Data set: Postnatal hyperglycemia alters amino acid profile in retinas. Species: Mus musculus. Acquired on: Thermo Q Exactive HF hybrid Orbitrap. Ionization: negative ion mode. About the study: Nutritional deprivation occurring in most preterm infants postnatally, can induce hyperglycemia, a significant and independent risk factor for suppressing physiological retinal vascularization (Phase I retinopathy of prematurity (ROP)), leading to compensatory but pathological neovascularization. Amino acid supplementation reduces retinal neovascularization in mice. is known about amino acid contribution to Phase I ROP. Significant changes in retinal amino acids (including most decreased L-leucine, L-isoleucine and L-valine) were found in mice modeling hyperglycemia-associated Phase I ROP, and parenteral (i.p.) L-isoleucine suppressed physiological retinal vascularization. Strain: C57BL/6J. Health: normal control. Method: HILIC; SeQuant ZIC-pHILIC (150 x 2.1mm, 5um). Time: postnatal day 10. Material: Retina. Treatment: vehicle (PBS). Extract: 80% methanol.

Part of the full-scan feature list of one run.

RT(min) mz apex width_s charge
12.08 74.0352 2.3e4 17 -
12.08 74.0122 2.2e4 8 -
12.08 192.9873 1.9e4 13 -
12.08 171.0465 1.7e4 10 -
12.08 132.0845 1.6e4 5 -
12.11 362.0314 1.2e5 11 -
12.11 146.0269 7.8e4 19 -
12.11 249.9841 6.8e4 14 -
12.11 236.0298 4.0e4 12 -
12.11 213.9921 2.8e4 10 -
12.11 86.0235 2.6e4 49 -
12.11 259.0543 1.8e4 10 -
12.11 159.9916 1.7e4 14 -
12.11 194.9048 1.6e4 20 -
12.11 209.0116 1.6e4 13 -
12.13 382.0448 1.3e5 16 -
12.13 366.0496 5.8e4 14 -
12.13 307.1142 5.1e4 11 -
12.13 446.1178 4.7e4 12 -
12.13 504.1238 4.0e4 11 -
12.13 430.1020 3.7e4 11 1
12.13 68.0493 3.6e4 14 -
12.13 239.0766 3.2e4 17 -
12.13 144.0266 3.0e4 17 -
12.13 401.0056 2.0e4 12 -
12.13 336.0391 1.8e4 17 -
12.13 456.0660 1.6e4 7 -
12.15 489.1601 6.5e4 12 1
12.15 162.0396 6.2e4 20 -
12.15 182.0118 4.8e4 15 -
12.15 243.0979 3.6e4 13 -
12.15 363.9828 3.4e4 16 -
12.15 420.0367 2.6e4 12 -
12.15 122.0235 2.1e4 25 -
12.15 150.9933 2.1e4 16 -
12.15 260.0226 2.0e4 14 -
12.17 192.0127 1.0e5 17 -
12.17 399.1187 9.6e4 15 1
12.17 166.0135 6.2e4 23 -
12.17 259.0218 6.0e4 15 -
12.17 94.9964 2.8e4 7 -
12.17 465.1291 2.1e4 13 -
12.17 514.0538 2.1e4 8 1
12.17 91.0387 2.1e4 66 -
12.17 598.1405 2.0e4 10 -
12.17 189.9704 1.8e4 14 -
12.17 323.0913 1.6e4 20 -
12.20 428.0260 6.8e4 14 1
12.20 429.0576 3.9e4 13 -
12.20 338.0548 3.8e4 11 -
12.20 275.1013 3.4e4 11 -
12.20 250.0926 3.0e4 14 -
12.20 385.0500 2.1e4 13 -
12.20 485.1399 2.0e4 10 -
12.20 548.1498 2.0e4 11 -
12.20 260.0579 1.9e4 13 -
12.22 296.0859 1.2e5 15 1
12.22 191.9962 7.4e4 16 -
12.22 549.2161 3.0e4 13 1
12.22 116.9273 2.9e4 10 -
12.22 549.1004 2.4e4 11 -
12.22 400.0551 2.3e4 16 -
12.22 192.0169 2.1e4 10 -
12.25 185.0558 1.5e5 13 1
12.25 256.0934 3.9e4 13 -
12.25 232.0098 2.7e4 14 -
12.25 274.1853 2.6e4 13 -
12.25 136.5474 2.1e4 16 -
12.25 211.9991 2.0e4 17 -
12.25 394.0922 1.9e4 13 -
12.25 141.0657 1.8e4 10 -
12.25 328.0817 1.6e4 14 -
12.27 628.0563 6.1e4 18 1
12.27 107.0351 5.9e4 11 -
12.27 225.0486 4.4e4 15 -
12.27 92.0242 3.0e4 53 -
12.27 466.1314 2.8e4 14 -
12.27 318.0678 1.9e4 18 -
12.27 120.0112 1.6e4 18 -
12.27 145.0503 1.6e4 7 -
12.29 103.0388 7.5e4 18 -
12.29 73.0282 7.3e4 32 -
12.29 328.9805 2.9e4 14 -
12.29 250.0067 2.1e4 12 -
12.31 251.0030 7.7e4 15 -
12.31 306.0660 2.6e4 15 2
12.31 303.1306 2.0e4 12 -
12.31 116.9950 1.8e4 12 -
12.34 296.0375 3.8e4 19 -
12.34 196.0694 3.0e4 18 -
12.34 361.0176 1.7e4 11 -
12.36 258.0379 1.2e5 12 1
12.36 168.9897 8.8e4 13 -
12.36 339.0565 3.7e4 13 1
12.36 397.1296 2.6e4 20 -
12.36 177.0393 2.5e4 43 -
12.36 148.0425 2.0e4 27 -
12.36 203.8336 1.8e4 30 -
12.38 85.0283 1.2e5 33 -
12.38 278.0335 7.3e4 32 -
